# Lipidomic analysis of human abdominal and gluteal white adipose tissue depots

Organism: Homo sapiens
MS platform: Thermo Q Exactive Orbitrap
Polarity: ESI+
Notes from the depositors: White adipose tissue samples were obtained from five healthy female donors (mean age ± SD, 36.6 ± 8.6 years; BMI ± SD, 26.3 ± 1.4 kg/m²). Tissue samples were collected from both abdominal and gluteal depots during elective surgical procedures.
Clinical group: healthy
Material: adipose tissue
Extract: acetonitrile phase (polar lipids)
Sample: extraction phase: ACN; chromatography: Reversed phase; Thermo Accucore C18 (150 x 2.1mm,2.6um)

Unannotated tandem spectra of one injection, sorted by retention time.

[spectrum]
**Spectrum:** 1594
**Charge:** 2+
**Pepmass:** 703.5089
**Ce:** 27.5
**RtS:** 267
MZ  Relative intensity
97.1017  0.06
111.1173  0.04
113.0603  0.06
117.0916  0.13
124.0810  0.07
131.0707  0.08
133.0863  1.00
134.0900  0.04
149.1175  0.06
155.0990  0.04
164.9202  0.04
175.0972  0.04
177.1125  0.36
184.0737  0.19
221.1386  0.05
226.9515  0.05
229.3970  0.04
265.1649  0.05
288.9224  0.08
306.8552  0.04
327.2027  0.04
499.0798  0.05

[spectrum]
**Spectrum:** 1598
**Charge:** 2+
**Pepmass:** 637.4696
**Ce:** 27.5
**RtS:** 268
MZ  Relative intensity
89.0603  0.36
96.9623  0.05
96.9658  0.03
102.0680  0.03
117.0914  0.04
131.0706  0.04
133.0862  0.37
147.1169  0.03
149.1175  0.07
155.0993  0.03
175.0969  0.02
177.1124  0.13
199.1256  0.02
221.1390  0.03
239.0472  0.02
337.0231  0.08
393.0864  0.14
453.1448  0.03
469.1186  0.09
525.1812  0.48
581.2440  1.00

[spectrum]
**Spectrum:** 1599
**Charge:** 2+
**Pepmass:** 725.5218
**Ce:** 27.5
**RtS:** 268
MZ  Relative intensity
102.0682  0.08
117.0915  0.13
131.0706  0.09
133.0863  1.00
146.0937  0.06
149.1176  0.07
155.0995  0.07
161.1180  0.05
175.0970  0.10
177.1124  0.40
221.1389  0.10
283.1750  0.08
284.3248  0.05
300.8958  0.14
306.8533  0.07
328.2954  0.05
368.8840  0.08
385.1765  0.06
453.1663  0.05
631.1902  0.05
680.0941  0.05
957.8240  0.05

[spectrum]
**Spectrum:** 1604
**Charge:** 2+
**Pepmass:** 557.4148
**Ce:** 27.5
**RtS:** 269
MZ  Relative intensity
80.0551  0.07
85.1019  0.17
87.0447  0.22
89.0603  1.00
96.9648  0.06
97.1019  0.06
102.0682  0.07
107.0709  0.06
111.1173  0.05
117.0915  0.11
121.1228  0.04
124.0811  0.08
131.0706  0.07
133.0863  0.98
149.1174  0.19
164.9208  0.08
177.1125  0.43
199.1258  0.07
216.9228  0.09
221.1390  0.07
226.9520  0.06
283.1760  0.04

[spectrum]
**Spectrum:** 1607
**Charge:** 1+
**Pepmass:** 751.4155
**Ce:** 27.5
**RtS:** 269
MZ  Relative intensity
96.9635  0.06
371.1574  0.03
399.1532  0.05
399.1899  0.04
415.1838  0.02
441.2351  0.04
457.2313  0.18
500.2501  0.08
514.2656  0.06
532.2412  0.04
637.2739  0.06
638.2816  0.04
649.3474  0.23
675.3636  0.06
676.3698  0.06
677.2820  0.02
677.3419  1.00
678.3478  0.09
703.3912  0.08
718.4171  0.59
733.4030  0.03
751.4157  0.09

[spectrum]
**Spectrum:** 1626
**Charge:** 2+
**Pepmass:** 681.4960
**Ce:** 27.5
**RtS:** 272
MZ  Relative intensity
96.9621  0.08
96.9653  0.09
97.1017  0.07
102.0681  0.10
111.1175  0.07
117.0915  0.22
124.0812  0.05
130.0868  0.04
131.0706  0.09
133.0862  1.00
146.0940  0.06
149.1176  0.14
155.0991  0.05
177.1126  0.54
184.0738  0.10
199.1257  0.06
221.1386  0.10
265.1651  0.05
546.9802  0.05
826.7864  0.04
897.9601  0.04
1134.0432  0.04

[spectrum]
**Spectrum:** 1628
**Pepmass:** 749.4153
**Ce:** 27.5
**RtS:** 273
MZ  Relative intensity
71.0863  0.03
80.9612  0.03
89.0605  0.05
96.9634  0.08
105.0704  0.03
116.9492  0.02
133.0865  0.05
184.0739  0.03
335.1716  0.03
730.5316  0.03
749.4151  1.00

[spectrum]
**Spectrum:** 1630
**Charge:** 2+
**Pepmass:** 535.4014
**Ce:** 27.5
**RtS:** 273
MZ  Relative intensity
80.0551  0.07
83.0862  0.06
85.1019  0.22
87.0447  0.17
89.0604  1.00
96.9628  0.07
97.1017  0.05
102.0680  0.08
107.0708  0.07
111.1172  0.04
117.0916  0.07
121.1226  0.04
124.0811  0.07
131.0707  0.05
133.0863  0.97
146.0940  0.04
149.1175  0.24
155.0994  0.05
177.1125  0.33
199.1254  0.05
221.1389  0.11
265.1650  0.05

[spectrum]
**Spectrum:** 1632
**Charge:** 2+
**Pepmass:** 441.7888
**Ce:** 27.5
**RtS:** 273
MZ  Relative intensity
66.3637  0.21
81.0706  0.20
90.9773  0.38
96.9633  0.16
102.0919  1.00
123.1173  0.77
159.0656  0.14
184.1337  0.36
202.1079  0.44
216.1234  0.93
220.9352  0.50
234.1782  0.19
284.1857  0.30
284.6840  0.50
288.9226  0.19
334.7280  0.69
335.2292  0.19
357.1476  0.78
391.7439  0.19
441.7892  0.47
485.2864  0.21
585.3739  0.27

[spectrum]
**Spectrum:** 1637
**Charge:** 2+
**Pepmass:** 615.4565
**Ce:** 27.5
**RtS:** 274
MZ  Relative intensity
85.1019  0.18
87.0447  0.22
89.0604  0.91
96.9631  0.14
97.1018  0.06
111.1173  0.07
117.0914  0.11
121.1227  0.04
124.0811  0.07
130.0866  0.04
131.0706  0.09
133.0862  1.00
134.0895  0.05
149.1175  0.18
175.0968  0.05
177.1125  0.46
179.1183  0.15
199.1257  0.05
219.1748  0.10
221.1384  0.10
343.1319  0.08
488.2834  0.05

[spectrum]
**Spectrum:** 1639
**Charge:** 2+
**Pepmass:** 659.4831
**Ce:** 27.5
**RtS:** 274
MZ  Relative intensity
96.9640  0.07
97.1018  0.09
99.1176  0.03
111.1172  0.04
113.0602  0.03
117.0916  0.18
124.0810  0.04
131.0706  0.04
133.0862  1.00
134.0897  0.04
135.1020  0.02
149.1175  0.15
155.0993  0.03
164.9212  0.03
175.0971  0.07
177.1125  0.39
199.1258  0.04
205.3135  0.02
209.3466  0.03
221.1389  0.10
283.1756  0.04
700.3115  0.04

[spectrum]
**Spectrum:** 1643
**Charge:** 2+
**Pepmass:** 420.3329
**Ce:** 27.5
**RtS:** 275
MZ  Relative intensity
60.0817  0.23
65.7735  0.50
80.9485  0.19
89.0604  0.38
90.9774  0.20
95.0861  0.22
107.0861  0.15
109.1016  0.21
123.1173  0.24
133.0863  0.22
135.1171  0.91
151.0969  0.23
153.1278  0.15
158.9644  0.16
164.9209  0.18
171.1382  0.26
191.1797  0.32
195.1231  1.00
216.1232  0.18
216.9232  0.20
312.7147  0.20
313.2167  0.14
